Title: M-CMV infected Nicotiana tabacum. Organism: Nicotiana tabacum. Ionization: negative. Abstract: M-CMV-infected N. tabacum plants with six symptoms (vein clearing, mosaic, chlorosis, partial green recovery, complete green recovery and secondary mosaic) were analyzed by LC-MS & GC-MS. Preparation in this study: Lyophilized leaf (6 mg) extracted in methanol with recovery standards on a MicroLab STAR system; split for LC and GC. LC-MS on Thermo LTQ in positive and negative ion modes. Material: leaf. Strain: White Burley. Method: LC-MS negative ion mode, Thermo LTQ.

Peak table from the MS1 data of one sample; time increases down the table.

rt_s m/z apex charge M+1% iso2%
182 371.1 9.7e2 - - -
182 413.2 9.3e2 - - -
183 254.6 3.8e3 - - -
183 250.7 3.6e3 - - -
183 357.3 2.7e3 - - -
183 621.1 2.7e3 1 35 -
183 299.0 2.0e3 - - -
183 374.4 1.4e3 - - -
183 314.9 1.1e3 - - -
183 591.3 8.6e2 - - -
183 382.8 8.5e2 - - -
183 872.4 8.3e2 - - -
183 358.4 1.3e3 - - -
183 206.3 1.3e3 - - -
183 786.2 1.1e3 - - -
183 372.4 9.1e2 - - -
184 643.2 2.2e3 - - -
184 248.1 1.5e3 - - -
184 821.3 1.2e3 1 65 -
184 404.2 8.6e2 - - -
184 836.6 8.2e2 - - -
184 485.3 6.3e3 1 32 -
184 368.8 5.8e3 1 20 15
184 684.3 2.5e3 - - -
184 220.9 2.2e3 - - -
184 316.2 1.1e3 - - -
184 403.4 1.1e3 - - -
184 472.8 1.0e3 - - -
185 684.5 3.6e3 - - -
185 315.2 3.5e3 1 23 -
185 615.3 3.4e3 1 53 25
185 111.1 2.6e3 - - -
185 293.1 1.5e3 1 30 -
185 551.3 1.4e3 - - -
185 647.1 3.3e3 - - -
185 444.5 2.3e3 - - -
185 362.1 2.0e3 - - -
185 708.5 1.9e3 - - -
185 351.0 1.6e3 - - -
185 421.1 1.3e3 - - -
185 236.3 1.2e3 - - -
185 263.1 1.2e3 - - -
185 407.3 9.6e2 - - -
185 679.2 8.3e2 - - -
186 249.2 4.2e3 - - -
186 724.2 2.8e3 1 63 -
186 403.2 2.5e3 - - -
186 746.4 1.3e3 - - -
186 747.4 1.2e3 1 71 -
186 730.4 1.0e3 1 59 -
186 483.3 8.2e2 - - -
186 417.2 2.7e3 - - -
186 341.2 2.0e3 - - -
186 437.4 1.9e3 - - -
186 411.4 1.4e3 - - -
187 645.1 4.4e3 - - -
187 239.0 1.5e3 - - -
187 160.2 1.4e3 - - -
187 565.4 9.1e2 - - -
187 542.5 9.6e2 - - -
187 585.3 8.6e2 - - -
187 614.5 8.3e2 - - -
187 383.3 8.2e2 - - -
188 317.2 2.5e3 - - -
188 429.2 1.9e3 - - -
188 435.3 1.5e3 1 38 -
188 319.3 1.3e3 - - -
188 452.9 1.3e3 - - -
188 418.4 9.2e2 - - -
188 449.2 4.8e3 1 33 -
188 432.0 4.6e3 1 28 -
188 479.3 4.2e3 - - -
188 853.3 2.9e3 1 50 -
188 409.3 2.0e3 - - -
188 471.1 1.7e3 - - -
188 498.7 1.7e3 - - -
188 261.2 1.2e3 - - -
188 564.4 1.1e3 - - -
188 423.4 8.3e2 - - -
189 643.2 3.9e3 1 46 -
189 207.0 3.4e3 - - -
189 214.2 3.0e3 - - -
189 461.4 9.7e2 - - -
189 365.1 9.4e2 - - -
189 392.4 9.1e2 - - -
189 264.2 8.5e2 - - -
190 480.4 2.6e3 - - -
190 300.2 2.3e3 1 30 -
190 425.2 1.2e3 - - -
190 268.2 9.9e2 - - -
190 580.4 8.9e2 - - -
190 96.4 5.2e3 - - -
190 335.2 4.1e3 1 20 13
190 359.3 3.9e3 1 18 -
190 327.3 2.5e3 - - -
190 305.1 2.3e3 - - -
190 756.2 2.0e3 1 29 -
190 289.1 1.7e3 - - -
190 393.3 1.6e3 - - -
190 431.2 1.6e3 - - -
190 287.6 1.5e3 - - -
190 361.4 1.5e3 - - -
190 278.1 1.4e3 - - -
190 371.3 1.4e3 - - -
190 769.3 1.2e3 - - -
190 427.1 9.7e2 - - -
190 286.3 9.4e2 - - -
190 490.9 9.4e2 - - -
190 355.2 8.4e2 - - -
190 541.3 8.4e2 - - -
190 630.1 8.4e2 1 65 -
191 509.1 6.4e3 1 31 -
191 511.1 5.0e3 1 22 -
191 328.0 5.0e3 1 30 -
191 326.0 4.7e3 - - -
191 754.1 4.2e3 1 30 -
191 752.0 4.2e3 1 60 -
191 777.1 4.0e3 - - -
191 558.0 3.2e3 - - -
191 507.2 3.1e3 1 46 -
191 673.2 2.7e3 1 42 -
191 684.4 2.6e3 - - -
191 316.0 1.8e3 - - -
191 527.0 1.7e3 1 55 -
191 521.3 1.6e3 - - -
191 314.0 1.5e3 - - -
191 289.7 1.4e3 - - -
191 770.1 1.4e3 - - -
191 996.8 1.2e3 - - -
191 750.0 1.2e3 - - -
191 772.0 1.2e3 - - -
191 766.0 1.2e3 - - -
191 768.0 1.2e3 - - -
191 474.4 1.1e3 - - -
191 290.8 9.9e2 - - -
191 302.0 9.8e2 - - -
191 663.3 1.5e3 1 55 -
191 709.4 1.2e3 - - -
192 411.4 1.8e3 - - -
192 656.1 1.0e3 - - -
192 226.1 6.8e3 - - -
192 457.0 5.5e3 1 24 -
192 839.4 3.5e3 1 47 -
192 228.0 3.0e3 - - -
192 254.4 1.9e3 - - -
192 725.4 1.7e3 - - -
192 412.6 1.4e3 - - -
192 443.4 1.1e3 - - -
193 313.1 1.1e3 - - -
193 504.3 2.8e3 1 49 21
193 686.4 1.5e3 - - -
193 465.2 1.1e3 1 47 -
193 405.1 1.0e3 - - -
193 556.5 8.5e2 - - -
194 684.3 2.9e3 1 55 -
194 451.3 1.6e3 - - -
194 398.4 8.6e2 - - -
194 557.0 4.1e3 1 23 -
194 416.4 1.9e3 - - -
194 526.0 1.5e3 - - -
194 444.3 1.5e3 - - -
194 498.2 1.5e3 - - -
194 82.4 1.2e3 - - -
194 496.5 1.2e3 - - -
194 437.3 9.3e2 - - -
194 701.3 9.2e2 - - -
195 348.6 3.0e3 1 33 -
195 359.3 2.7e3 - - -
195 557.2 2.5e3 1 38 -
195 573.2 2.1e3 - - -
195 497.2 1.9e3 - - -
195 486.5 1.1e3 - - -
195 417.3 1.0e3 - - -
195 571.1 4.1e3 1 28 -
195 720.4 2.4e3 1 60 15
195 315.1 2.4e3 - - -
195 742.4 1.2e3 - - -
195 657.4 1.0e3 - - -
195 417.5 1.0e3 - - -
195 330.3 9.6e2 - - -
195 210.1 9.4e2 - - -
196 596.4 2.4e3 1 50 -
196 935.0 1.2e3 - - -
196 575.2 1.2e3 1 42 -
196 523.4 1.1e3 1 52 -
196 615.3 1.1e3 - - -
196 303.2 1.0e3 - - -
196 302.5 8.6e2 - - -
196 586.4 8.5e2 1 57 -
196 585.1 3.2e3 - - -
196 456.6 2.2e3 1 40 -
196 290.9 2.0e3 - - -
196 387.3 1.9e3 - - -
196 250.8 1.7e3 - - -
196 435.4 1.2e3 - - -
196 733.1 8.7e2 - - -
196 381.2 4.5e3 1 15 -
196 730.9 3.2e3 - - -
196 347.2 1.8e3 - - -
196 670.3 9.7e2 - - -
